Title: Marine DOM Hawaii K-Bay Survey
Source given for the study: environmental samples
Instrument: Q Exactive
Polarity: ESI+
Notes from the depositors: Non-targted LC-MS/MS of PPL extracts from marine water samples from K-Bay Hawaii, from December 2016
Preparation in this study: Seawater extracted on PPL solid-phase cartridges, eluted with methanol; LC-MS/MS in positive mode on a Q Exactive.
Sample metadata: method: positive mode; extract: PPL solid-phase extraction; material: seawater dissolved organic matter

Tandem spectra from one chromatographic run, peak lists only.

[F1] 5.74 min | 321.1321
Top (70-100%): 321.1313
Mid (10-30%): 176.1069 303.1590 304.1559 303.1227 277.1563 215.1071 187.1120 257.1154 171.1163 119.0856 145.1008 229.1223 257.1542 217.1226 175.1119 173.0957 159.0808 275.1641 285.1482 275.1279 259.1338

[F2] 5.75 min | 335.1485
Top (70-100%): 335.1475
High (30-70%): 317.1386
Mid (10-30%): 289.1433 229.1221 271.1326 173.0962 243.1385 319.1545 157.1014 171.1165 215.1072 318.1393 164.0703 317.1758 161.0957 273.1484 201.1272 318.1681 211.1122 271.1685 187.1119 145.1006

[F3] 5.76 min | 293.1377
Top (70-100%): 293.1366
High (30-70%): 101.0598
Mid (10-30%): 275.1276 276.1249 247.1344 248.1291 159.1165 229.1229 205.1222 215.1073 187.1116 173.0960 233.1174 257.1174 201.1276 262.1069 133.1013 234.1130 83.0493 119.0856 276.1610 159.0804

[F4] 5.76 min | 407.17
Top (70-100%): 407.1688
Mid (10-30%): 389.1597 373.1684 391.1814 343.1548 345.1698 255.1374 371.1483 391.1300 361.1662 325.1432 241.1230 390.1539 327.1588 215.1077 297.1486 107.0856 301.1433 329.1381 105.0698 283.1329 269.1530

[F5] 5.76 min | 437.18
Top (70-100%): 437.1831
High (30-70%): 403.1800 421.1930
Mid (10-30%): 375.1866 357.1698 419.1703 420.1674 385.1640 375.1387 229.1225 373.1646 359.1499 313.1433 341.1385 327.1591 239.1431 285.1489 107.0856 95.0491 241.1217 403.1363 119.0856

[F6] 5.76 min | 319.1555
Top (70-100%): 319.1539
Mid (10-30%): 301.1439 164.0704 273.1487 171.1173 213.1277 302.1409 159.1168 255.1377 143.0854 157.1010 136.0757 185.0961 227.1428 121.1010 145.1011 199.1118 283.1325 105.0699 241.1222 259.1328 161.0959

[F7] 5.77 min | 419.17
Top (70-100%): 419.1726
Mid (10-30%): 401.1574 402.1491 373.1653
Low (0-10%): 355.1537 107.0857 135.0802 161.0960 357.1692 95.0856 83.0494 109.0647 95.0494 159.0806 119.0858 145.1014 189.0914 327.1581 387.1459 253.1221 93.0702 385.1642

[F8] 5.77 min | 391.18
Top (70-100%): 149.0234
High (30-70%): 391.1748
Mid (10-30%): 167.0340 373.1667
Low (0-10%): 150.0271 374.1637 327.1590 375.1416 345.1690 267.1388 355.1550 161.0964 95.0492 107.0858 109.0649 225.1271 211.1119 163.0757 281.1533 299.1262 197.0963 145.1013

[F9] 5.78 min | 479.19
Top (70-100%): 479.1913
High (30-70%): 443.1712 447.3456
Mid (10-30%): 107.0855 123.0802 445.1898 95.0492 399.1800 119.0856 97.0648 109.0647 211.1114 283.1323 227.1075 267.1368 339.1593 173.0961 95.0856 401.1588 83.0494 353.1756 145.1017

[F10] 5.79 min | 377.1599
Top (70-100%): 377.1577
Mid (10-30%): 359.1486 206.1542 313.1428 361.1646 360.1468 331.1530 285.1485 332.1519 225.1279 271.1324
Low (0-10%): 315.1579 299.1274 157.1012 267.1383 109.0648 131.0854 215.1068 343.1531 173.0965 197.1323 119.0857

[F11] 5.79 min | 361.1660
Top (70-100%): 361.1637
Mid (10-30%): 166.1227 343.1545 315.1588 297.1477 321.1297 255.1375 316.1560 269.1530 109.0649 344.1523
Low (0-10%): 209.1322 227.1068 119.0857 93.0699 143.0853 135.0804 97.0648 123.0803 227.1434 147.0803 133.1010

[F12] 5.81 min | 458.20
Top (70-100%): 423.1646 447.3478
High (30-70%): 405.1535 359.1485 391.1375 117.0546 377.1597 89.0598 95.0492 109.0650 441.1615 147.0802 135.0805 363.1430 189.0918 161.0959 137.0596 215.1070 159.0802 409.1489 81.0701 167.0702

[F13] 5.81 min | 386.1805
Top (70-100%): 351.1447 190.1589 305.1375
High (30-70%): 333.1322 287.1279 291.1215 245.1160 203.1065 323.1487 157.1012 337.1276 273.1118 333.1704 369.1609 95.0494 185.0959 83.0492 109.0648 309.1339 319.1185 259.1325 305.1729

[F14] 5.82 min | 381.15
Top (70-100%): 381.1518 347.1489 365.1595
High (30-70%): 319.1537 301.1427 363.1440 317.1383 329.1378 273.1482 215.1075 271.1324 345.1665 345.1351 299.1274
Mid (10-30%): 133.1013 229.1226 289.1430 243.1378 257.1528 199.1121 257.0587 245.1165

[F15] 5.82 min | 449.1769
Top (70-100%): 449.1818
Mid (10-30%): 268.1542 145.1013 447.3455 431.1710 385.1622 415.1740 432.1709 417.1532 83.0493 119.0855 93.0699 161.0961 369.1707 95.0493
Low (0-10%): 121.0647 371.1506 159.0808 107.0855 283.1340 281.1541 123.0803

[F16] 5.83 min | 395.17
Top (70-100%): 395.1695
High (30-70%): 361.1655 379.1790 315.1585 377.1606 331.1538 343.1547 361.1268 379.1316 317.1381 243.1383 333.1687 271.1322 349.1650 285.1479
Mid (10-30%): 378.1588 313.1426 359.1481 333.1322 227.1075 229.1226 257.1161

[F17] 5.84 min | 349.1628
Top (70-100%): 349.1641
High (30-70%): 331.1541 285.1481
Mid (10-30%): 303.1588 243.1380 313.1422 257.1527 333.1324 332.1519 171.1166 197.1325 159.1162 215.1068 229.1224 173.0961 119.0855 157.1011 225.1273 211.1120 145.1010 333.1706 287.1647

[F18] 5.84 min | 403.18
Top (70-100%): 403.1746
Mid (10-30%): 385.1673 363.1417 173.0960
Low (0-10%): 386.1641 93.0699 107.0857 241.1218 109.0648 133.1011 149.0963 191.1063 125.0596 81.0701 311.1636 83.0493 97.0648 185.0961 169.1010 359.1500 119.0855 95.0491

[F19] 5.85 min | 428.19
Top (70-100%): 393.1527
High (30-70%): 365.1613 347.1487 333.1331 375.1412 411.1633 287.1277 329.1375 135.0805 245.1175 241.1222 301.1435 351.1414 379.1384 375.1812 95.0493 361.1281 201.0909 173.0960 187.1119 315.1226 394.1564

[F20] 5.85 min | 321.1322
Top (70-100%): 321.1312
Mid (10-30%): 303.1586 257.1537 275.1629 304.1568 215.1080 275.1311 229.1218 157.1014 305.1381 159.1173 303.1218 171.1170 164.0707 257.1169 243.1004 119.0855 201.0910 187.1118 276.1620 161.0963 135.0803

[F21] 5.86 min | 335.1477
Top (70-100%): 335.1476
Mid (10-30%): 289.1433 317.1385 271.1330 318.1715 243.1380 319.1544 229.1219 303.1321 317.1749 171.1168 159.1170 157.1013 173.0960 145.1019 211.1121 215.1060 255.1376 183.1168 227.1429 275.1271 187.1117

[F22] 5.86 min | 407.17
Top (70-100%): 407.1686
Mid (10-30%): 389.1575 327.1588 373.1654 391.1810 343.1544 361.1647 315.1578 241.1224 371.1472 375.1426 255.1377 119.0855 345.1698 157.1011 391.1369 373.1260 189.0909 345.1333 143.0856 87.0442 145.1012

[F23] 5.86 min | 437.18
Top (70-100%): 437.1829
High (30-70%): 403.1820 421.1939
Mid (10-30%): 403.1273 385.1696 109.0649 119.0857 357.1701 419.1728 420.1657 401.1568 355.1552 299.1275 375.1440 173.0961 241.1226 341.1380 373.1646 313.1434 157.1012 121.0647 375.1811

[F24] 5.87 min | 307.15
Top (70-100%): 307.1527
High (30-70%): 289.1426 243.1378
Mid (10-30%): 290.1408 201.1270 215.1434 187.1107 173.0960 261.1478 229.1219 289.1062 271.1321 276.1220 159.1168 215.1059 145.1014 171.1169 119.0854 131.0853 107.0856 135.0802 159.0804

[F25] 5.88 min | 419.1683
Top (70-100%): 419.1710
Mid (10-30%): 401.1558 403.1800
Low (0-10%): 81.0702 83.0496 135.0811 402.1591 375.1823 145.1015 355.1550 327.1612 267.1392 109.0652 313.1433 147.0811 93.0700 105.0702 201.0923 163.0759 385.1672 341.1398 97.0651

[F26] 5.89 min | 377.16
Top (70-100%): 377.1579
Mid (10-30%): 359.1490 313.1424 361.1648 331.1535 285.1479 360.1460 315.1584 157.1011 267.1377 343.1546 271.1326 183.1167
Low (0-10%): 173.0958 253.1224 229.1219 243.1376 332.1521 341.1379 295.1319 197.0963 159.0809

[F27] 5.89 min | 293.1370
Top (70-100%): 293.1364
Mid (10-30%): 275.1278 229.1219 187.1118 101.0598 166.1224 233.1166 145.1011 159.1165 247.1333 276.1612 173.0959 201.0906 201.1278 205.1225 275.1647 215.1070 257.1177 276.1261 119.0857 262.1084 163.0757

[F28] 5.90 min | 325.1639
Top (70-100%): 325.1614
Mid (10-30%): 309.1319 291.1217
Low (0-10%): 217.1223 289.1424 173.0960 291.1579 308.1518 263.1266 107.0857 247.1331 307.1532 159.1165 161.0963 109.0648 309.1685 187.1118 95.0494 119.0858 219.1012 219.1371 191.1059

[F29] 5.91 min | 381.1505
Top (70-100%): 381.1499 365.1599 347.1491
High (30-70%): 319.1535 301.1428 329.1379 271.1324 363.1407 257.1174
Mid (10-30%): 317.1379 157.1013 243.1381 217.1225 255.1376 259.1326 299.1275 173.0961 159.1168 345.1709 171.1167 213.1280 229.1226

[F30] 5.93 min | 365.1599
Top (70-100%): 333.1698 351.1438 259.1332 333.1327 315.1584
High (30-70%): 305.1377 271.1692 287.1635 243.1378 351.1817 287.1275 303.1583 331.1541 344.1162 349.1626 289.1433 241.1583 305.1740 157.1016 173.0957 187.1119 159.1172

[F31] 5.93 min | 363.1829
Top (70-100%): 363.1801
High (30-70%): 345.1686 347.1489 345.1339
Mid (10-30%): 317.1380 243.1380 299.1640 346.1691 327.1581 299.1276 229.1219 317.1752 159.1168 301.1428 211.1129 257.1540 329.1379 271.1665 225.1286 215.1070 257.1157 271.1333

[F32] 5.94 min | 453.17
Top (70-100%): 453.1655
High (30-70%): 419.1713 437.1843 373.1647 401.1580 447.3459 355.1537 341.1383 377.1622
Mid (10-30%): 109.0649 327.1572 283.1327 389.1587 125.0597 269.1176 359.1491 267.1371 285.1477 215.1062 436.1694 391.1749 313.1424

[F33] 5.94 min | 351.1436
Top (70-100%): 351.1422
High (30-70%): 335.1486 317.1382 289.1424
Mid (10-30%): 333.1325 333.1698 305.1370 334.1669 271.1325 199.1120 287.1279 157.1014 287.1637 243.1386 315.1587 171.1167 185.0965 147.0803 245.1537 203.1063 259.1327 213.1273

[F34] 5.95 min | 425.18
Top (70-100%): 391.1794 345.1705
High (30-70%): 425.1806 373.1664 391.1371 363.1846 363.1405 327.1586 301.1426 331.1534 345.1328 285.1484 409.1866 299.1273 409.1484 95.0491 161.0963 173.0962 257.1164 199.1108 107.0856 317.1745

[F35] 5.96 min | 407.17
Top (70-100%): 407.1679
Mid (10-30%): 373.1684 389.1580 391.1802 343.1545 327.1586 345.1698 119.0855 371.1480 241.1221 285.1487 171.1169 391.1303 355.1552 361.1634 107.0855 301.1432 227.1071 109.0648 269.1167 157.1014 283.1331

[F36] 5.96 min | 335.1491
Top (70-100%): 335.1477
Mid (10-30%): 317.1382 303.1331 257.1264 289.1436 319.1543 271.1330 243.1375 285.1233 273.1481 159.1169 318.1366 229.1214 317.1741 171.1166 183.1167 187.1113 157.1012 109.0649 173.0965 123.0800 215.1062

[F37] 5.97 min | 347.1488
Top (70-100%): 347.1474
Mid (10-30%): 301.1429 329.1415 329.1714 157.1011 330.1719 213.1277 109.0650 283.1331 241.1229
Low (0-10%): 199.1113 107.0855 283.1690 173.0963 330.1357 171.1166 159.1167 147.0806 105.0700 195.1169 123.0806 183.1164

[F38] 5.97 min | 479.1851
Top (70-100%): 479.1909
High (30-70%): 447.3443 109.0648 427.1737
Mid (10-30%): 445.1870 133.1010 135.0803 145.1012 399.1812 83.0494 95.0490 211.1123 267.1372 159.0806 415.1761 444.1699 177.0915 89.0598 323.1640 281.1527 151.0752 121.1014

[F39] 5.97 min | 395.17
Top (70-100%): 395.1700 361.1649
High (30-70%): 379.1784 315.1582 343.1544 333.1694 271.1325 361.1269 377.1591 379.1308 269.1530 333.1326 359.1491 215.1071 331.1538 297.1476 285.1477 313.1426 241.1223
Mid (10-30%): 299.1267 378.1552 349.1651

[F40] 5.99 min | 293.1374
Top (70-100%): 101.0598 293.1361
Mid (10-30%): 275.1278 187.1120 173.0963 247.1331 229.1226 159.1170 166.1233
Low (0-10%): 215.1060 119.0853 248.1300 143.0859 159.0796 276.1607 233.1176 107.0857 102.0631 131.0854 145.1010 133.1013 201.1276

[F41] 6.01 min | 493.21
Top (70-100%): 493.2142
High (30-70%): 447.3454 119.0856 173.0960 93.0698 133.1010 175.0755 109.0647 107.0855 123.0806 157.1009 191.0704 135.0804 163.0755 151.0750 177.0911 99.0440 137.0597
Mid (10-30%): 97.0648 125.0597 185.0961 149.0962

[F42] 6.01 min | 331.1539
Top (70-100%): 331.1524
Mid (10-30%): 313.1437 107.0857 157.1013 313.1783 285.1476 109.0650 314.1410 291.1200 286.1452 183.1168 83.0493 111.0440 239.1433 225.1273 119.0857 159.0805 133.1011 175.1117 161.0962 147.0802 267.1383

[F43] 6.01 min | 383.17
Top (70-100%): 349.1650 331.1536
High (30-70%): 367.1768 303.1583 349.1273 321.1689 321.1325 257.1535 285.1474 259.1332 287.1278 119.0856 365.1605 367.1396 145.1011 275.1274 301.1408 217.1228 303.1225 383.1684 305.1375 157.1012

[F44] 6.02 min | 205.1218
Top (70-100%): 205.1223
Mid (10-30%): 187.1117
Low (0-10%): 159.1170 145.1012 163.1117 177.1271 135.1166 119.0855 131.0853 187.0762 147.0806 160.1201 121.1010 105.0699 145.0646 159.0805 173.0428 188.1068 177.0906 95.0854 129.0906 107.0856

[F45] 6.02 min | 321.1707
Top (70-100%): 321.1703
High (30-70%): 303.1585 276.1596 304.1563 303.1225
Mid (10-30%): 257.1529 229.1208 285.1483 157.1012 145.1015 173.0958 215.1071 133.1012 305.1378 159.1166 187.1110 275.1614 107.0854 199.1116 257.1152 201.0903 201.1276

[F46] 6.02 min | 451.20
Top (70-100%): 451.2051
High (30-70%): 89.0597 417.1444 417.1927 389.1559 215.1071 447.3463 173.0958
Mid (10-30%): 353.1744 327.1576 435.1623 135.0804 267.1372 371.1858 227.1072 434.1850 145.1010 325.1441 399.1798 107.0856 83.0492 123.0804

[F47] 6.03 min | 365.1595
Top (70-100%): 333.1326 351.1432 333.1697
High (30-70%): 351.1807 305.1374 287.1271 349.1643 303.1586 243.1385 289.1428 259.1322 331.1541 287.1635 201.0915 350.1663 119.0856 315.1582 229.1226 344.1150 171.1168 203.1068 285.1482

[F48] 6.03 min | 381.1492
Top (70-100%): 381.1517 347.1487 365.1595
High (30-70%): 301.1426 319.1540 317.1383 329.1381 364.1819 243.1373 159.1167 173.0966 303.1224 345.1330 257.1170 347.1863 363.1418
Mid (10-30%): 157.1011 215.1079 273.1482 229.1226 259.1320 203.1068

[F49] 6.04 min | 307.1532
Top (70-100%): 307.1525
High (30-70%): 289.1427
Mid (10-30%): 159.1168 261.1486 201.1278 187.1115 243.1374 290.1414 271.1326 173.0958 157.1010 119.0856 107.0857 145.1013 229.1226 101.0596 135.0803 123.0804 276.1233 173.1327 215.1067 83.0493

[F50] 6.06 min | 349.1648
Top (70-100%): 349.1635
High (30-70%): 331.1541 303.1581
Mid (10-30%): 285.1479 313.1424 333.1325 243.1377 229.1217 257.1534 332.1518 215.1076 157.1016 303.1212 187.1110 271.1331 289.1432 333.1704 331.1165 315.1579 171.1165 163.0752 173.0964

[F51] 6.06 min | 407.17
Top (70-100%): 407.1677
Mid (10-30%): 389.1581 391.1785 373.1663 327.1586 343.1547 283.1325 345.1691 241.1224 285.1483 375.1457 227.1073 185.0959 329.1380 199.1117 297.1482 315.1594 119.0856 201.0908
Low (0-10%): 183.1171 390.1592 281.1538

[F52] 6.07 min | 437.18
Top (70-100%): 437.1796
High (30-70%): 403.1801
Mid (10-30%): 421.1940 357.1721 375.1826 339.1591 271.1324 157.1010 373.1649 145.1013 133.1012 385.1637 267.1381 187.1117 257.1172 177.0914 225.1277 107.0856 95.0855 183.1172 253.1219 135.0802

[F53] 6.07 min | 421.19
Top (70-100%): 421.1850
Mid (10-30%): 403.1786 405.1474 385.1635 387.1396 387.1840 357.1732 315.1588 297.1478 341.1750 123.0803 173.0964 359.1863 341.1372 283.1313 359.1492 95.0855 135.0803 105.0699 107.0855 109.0648 325.1431

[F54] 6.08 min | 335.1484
Top (70-100%): 335.1471
Mid (10-30%): 317.1378 271.1326 289.1432 243.1369 317.1747 229.1223 319.1538 318.1411 215.1066 161.0959 119.0855 145.1014 159.1171 157.1017 318.1681 171.1166 133.1013 273.1475 215.1434 173.0958 175.1117

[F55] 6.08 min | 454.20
Top (70-100%): 419.1664 373.1652 359.1483 391.1779 107.0856
High (30-70%): 437.1842 447.3488 109.0649 401.1596 331.1541 133.1010 95.0491 173.0966 105.0700 83.0494 317.1388 341.1382 377.1617 119.0856 215.1073 165.0912 177.0912

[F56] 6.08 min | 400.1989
Top (70-100%): 365.1610
High (30-70%): 347.1485 287.1275 210.1496 319.1552 305.1398 383.1827 301.1412 366.1629 337.1655 203.1060 107.0857 175.1116 83.0492 95.0856 351.1436 259.1333 201.0909 109.0651 119.0853 333.1331 123.0804

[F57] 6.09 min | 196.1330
Top (70-100%): 196.1332 178.1226
Mid (10-30%): 137.0961 179.1260 165.0911 109.1012 179.1067 137.0598 123.0803 150.0910
Low (0-10%): 119.0854 133.1011 109.0649 95.0856 139.0755 151.1117 105.0700 93.0699 107.0854 81.0701 133.0172 151.0755

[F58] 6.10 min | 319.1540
Top (70-100%): 319.1534
Mid (10-30%): 273.1483 301.1427 255.1381 171.1170 213.1282 173.0965 302.1764 145.1015 157.1017 119.0855 302.1406 83.0493 227.1439 217.1230 169.1012 241.1226 107.0857 243.1215 259.1351 133.1013 173.1324

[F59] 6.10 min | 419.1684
Top (70-100%): 419.1682
Mid (10-30%): 401.1559 385.1678 355.1534
Low (0-10%): 105.0698 145.1011 83.0493 109.0648 295.1681 119.0855 95.0854 95.0491 403.1386 185.1323 271.1329 357.1699 311.1636 143.0853 93.0698 107.0855 201.0903 99.0439

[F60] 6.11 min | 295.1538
Top (70-100%): 295.1521
High (30-70%): 277.1430 231.1384
Mid (10-30%): 119.0855 264.1230 235.1325 123.0803 133.1010 278.1405 161.0961 138.0915 217.1219 101.0601 189.1281 175.1117 249.1488 165.0913 107.0857 93.0697 111.0442 121.1013 159.1169

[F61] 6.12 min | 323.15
Top (70-100%): 323.1472
High (30-70%): 101.0597 307.1534 131.0702 259.1327
Mid (10-30%): 305.1377 203.1068 145.1015 289.1432 287.1643 243.1380 261.1468 245.1169 277.1429 119.0852 217.1222 231.1372 287.1273 171.1173 159.1168 305.1749 107.0854

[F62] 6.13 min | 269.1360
Top (70-100%): 269.1357
Low (0-10%): 251.1267 235.1326 121.1013 197.1153 253.1434 95.0857 123.0803 149.0961 163.0748 105.0699 177.0912 107.0855 145.1010 191.1062 205.1225 163.1121 119.0855 149.1326 189.1273 135.0806 223.1328

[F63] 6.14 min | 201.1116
Top (70-100%): 101.0598 111.0441
High (30-70%): 129.0546
Mid (10-30%): 147.0652 83.0493 128.0706 201.1120
Low (0-10%): 183.1018 112.0475 102.0630 130.0581 185.0117 95.0857 123.0804 81.0703 141.0908 183.0443 170.1173 148.0682 128.9507 159.0329 155.1065
